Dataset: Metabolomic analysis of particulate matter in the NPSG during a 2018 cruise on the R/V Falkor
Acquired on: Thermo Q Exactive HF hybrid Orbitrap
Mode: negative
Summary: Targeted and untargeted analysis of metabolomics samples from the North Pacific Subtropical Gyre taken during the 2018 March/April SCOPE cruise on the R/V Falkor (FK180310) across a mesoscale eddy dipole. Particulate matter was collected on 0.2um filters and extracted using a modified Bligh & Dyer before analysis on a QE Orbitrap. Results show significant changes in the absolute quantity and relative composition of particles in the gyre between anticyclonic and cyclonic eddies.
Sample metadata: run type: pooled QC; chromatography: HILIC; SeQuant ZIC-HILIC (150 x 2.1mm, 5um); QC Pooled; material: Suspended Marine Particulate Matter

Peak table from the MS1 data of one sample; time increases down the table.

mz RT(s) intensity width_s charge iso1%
127.039 414 3.9e5 240 - -
61.027 414 2.1e5 8 - -
61.004 414 1.5e5 24 - -
124.998 414 1.2e5 38 - -
154.947 415 2.5e5 50 - -
96.969 415 1.3e5 14 - -
129.018 416 3.6e5 46 - -
151.025 416 2.3e5 14 - -
375.203 416 1.2e5 11 - -
82.029 416 4.2e5 9 - -
165.019 416 1.9e5 45 - -
61.009 416 1.7e5 42 - -
206.075 416 1.2e5 14 - -
146.072 416 9.9e4 7 - -
263.114 417 2.5e5 86 - -
95.979 418 4.4e5 448 - -
144.056 418 1.5e5 8 - -
122.060 418 1.2e5 15 - -
198.956 418 1.1e5 15 - -
191.056 418 1.1e5 10 - -
325.185 418 1.0e5 8 - -
60.870 419 6.4e5 16 - -
114.935 419 5.8e5 88 - -
215.129 419 1.1e5 21 - -
127.075 421 1.1e5 8 - -
173.082 422 2.8e5 38 - -
92.024 423 5.8e5 5 - -
65.013 423 5.7e5 6 - -
136.051 423 3.8e5 10 - -
131.035 423 3.0e5 14 - -
107.024 423 2.7e5 25 - -
111.055 423 2.3e5 5 - -
101.035 423 1.8e5 68 - -
166.050 423 1.2e5 15 - -
169.086 423 1.1e5 8 - -
161.045 424 5.1e5 45 - -
116.071 424 1.3e5 15 - -
143.034 424 9.9e4 11 - -
134.960 425 2.9e5 78 - -
124.121 425 2.3e5 10 - -
61.037 425 1.1e5 6 - -
375.203 426 1.1e5 7 - -
243.088 426 9.8e4 6 - -
172.976 427 2.1e5 17 - -
141.965 428 1.3e5 35 - -
151.039 428 9.3e4 9 - -
115.075 429 4.7e5 27 - -
96.008 429 9.4e4 15 - -
138.019 430 1.5e5 31 - -
191.092 430 1.4e5 7 - -
96.969 430 1.2e5 7 - -
71.013 430 1.2e5 13 - -
198.078 431 1.3e5 24 - -
235.082 431 1.0e5 13 - -
156.000 431 9.5e4 8 - -
65.013 434 5.0e5 15 - -
92.024 434 4.9e5 7 - -
66.009 434 4.7e5 7 - -
82.029 434 4.7e5 14 - -
68.013 434 4.6e5 9 - -
122.035 434 4.2e5 4 - -
186.078 434 4.0e5 5 - -
105.045 434 4.0e5 24 - -
82.040 434 4.0e5 12 - -
148.051 434 3.7e5 11 - -
131.036 434 3.6e5 5 - -
157.051 434 3.5e5 10 - -
65.997 434 3.5e5 15 - -
118.040 434 3.4e5 11 - -
150.066 434 3.3e5 10 - -
163.062 434 3.3e5 30 - -
95.024 434 3.2e5 9 - -
147.067 434 2.8e5 11 - -
133.051 434 2.6e5 6 - -
110.035 434 2.6e5 10 - -
124.051 434 2.2e5 22 - -
93.008 434 2.2e5 16 - -
114.019 434 2.1e5 14 - -
108.019 434 2.0e5 5 - -
74.024 434 2.0e5 97 - -
90.009 434 1.5e5 7 - -
125.035 434 1.5e5 5 - -
97.040 434 1.4e5 8 - -
146.072 434 1.4e5 18 - -
158.008 434 1.4e5 25 - -
144.056 434 1.3e5 6 - -
96.056 434 1.1e5 5 - -
252.884 437 3.9e5 63 - -
101.060 437 3.5e5 25 - -
117.055 437 1.1e5 10 - -
306.678 438 4.6e5 42 - -
299.686 438 4.6e5 38 - -
254.882 438 4.4e5 62 - -
302.683 438 4.3e5 45 - -
155.001 438 2.6e5 15 - -
61.004 438 2.3e5 27 - -
60.979 438 1.8e5 12 - -
61.017 439 6.9e5 12 - -
390.822 439 4.9e5 31 - -
83.049 439 1.9e5 45 - -
190.974 439 9.4e4 5 - -
158.844 441 2.4e5 32 - -
307.678 441 2.3e5 18 - -
60.016 441 1.3e5 17 - -
61.027 442 3.0e5 24 - -
227.453 442 2.3e5 10 - -
60.974 442 1.6e5 8 - -
332.860 442 1.4e5 8 - -
394.818 443 2.3e5 35 - -
60.957 444 2.8e5 53 - -
61.009 444 2.0e5 19 - -
330.862 444 1.3e5 6 - -
78.905 444 1.2e5 22 - -
347.172 445 1.3e5 7 - -
227.202 445 1.3e5 9 - -
222.765 446 6.8e5 42 - -
60.947 446 3.6e5 14 - -
84.008 446 1.8e5 49 - -
143.920 446 1.4e5 8 - -
80.929 446 1.3e5 30 - -
78.931 446 1.1e5 8 - -
141.922 446 1.1e5 24 - -
296.688 446 5.4e5 4 - -
298.687 446 4.7e5 5 - -
167.851 446 4.4e5 38 - -
300.685 446 2.7e5 37 - -
171.847 446 2.1e5 34 - -
308.677 446 2.0e5 40 - -
61.036 447 3.4e5 11 - -
268.732 447 1.7e5 15 - -
257.103 447 1.4e5 8 - -
284.734 449 1.2e5 15 - -
60.870 450 6.2e5 6 - -
169.849 450 5.9e5 37 - -
178.844 450 2.5e5 32 - -
224.763 452 5.6e5 40 - -
286.731 452 1.3e5 8 - -
137.940 452 1.1e5 15 - -
60.980 453 2.0e5 7 - -
103.039 453 1.9e5 25 - -
241.108 453 1.6e5 17 - -
275.151 453 1.3e5 7 - -
335.172 453 1.2e5 12 - -
151.039 453 1.1e5 5 - -
263.740 454 4.5e5 16 - -
83.049 454 1.6e5 42 - -
78.931 455 1.2e5 9 - -
115.075 456 4.7e5 34 - -
180.842 456 2.6e5 36 - -
257.140 456 1.1e5 11 - -
60.974 457 2.1e5 20 - -
339.905 457 1.7e5 17 - -
138.019 457 1.1e5 6 - -
227.453 458 2.7e5 23 - -
301.889 458 1.5e5 7 - -
199.097 458 1.1e5 14 - -
304.681 459 5.4e5 45 - -
60.016 459 1.9e5 38 - -
165.019 459 1.4e5 17 - -
127.075 459 1.0e5 10 - -
148.961 460 2.9e5 42 - -
275.114 460 1.5e5 31 - -
75.993 461 6.6e5 92 - -
172.976 461 1.2e5 9 - -
227.129 461 1.1e5 13 - -
229.108 461 1.0e5 5 - -
257.103 462 1.2e5 10 - -
235.119 462 1.1e5 9 - -
201.113 463 2.8e5 30 - -
74.024 463 1.4e5 10 - -
111.055 464 1.4e5 8 - -
215.129 464 1.1e5 9 - -
132.983 465 7.2e5 83 - -
60.974 465 2.4e5 24 - -
61.009 465 2.4e5 15 - -
122.967 466 4.7e5 6 - -
296.689 466 4.7e5 5 - -
298.686 466 4.3e5 5 - -
346.872 466 1.9e5 11 - -
96.008 466 1.2e5 9 - -
315.146 466 1.0e5 7 - -
150.066 466 1.8e5 16 - -
60.979 466 1.4e5 10 - -
95.024 466 1.4e5 36 - -
80.902 466 1.0e5 5 - -
91.029 467 5.0e5 26 - -
136.051 467 2.9e5 14 - -
68.013 467 2.3e5 32 - -
187.061 467 1.8e5 10 - -
271.119 467 1.6e5 15 - -
94.913 468 3.9e5 35 - -
220.767 468 3.3e5 42 - -
123.901 468 2.7e5 22 - -
348.870 468 1.5e5 16 - -
253.093 469 3.0e5 12 - -
133.984 469 2.2e5 10 - -
347.172 469 1.3e5 24 - -
134.981 470 2.7e5 34 - -
261.730 470 2.2e5 12 - -
61.009 470 1.4e5 9 - -
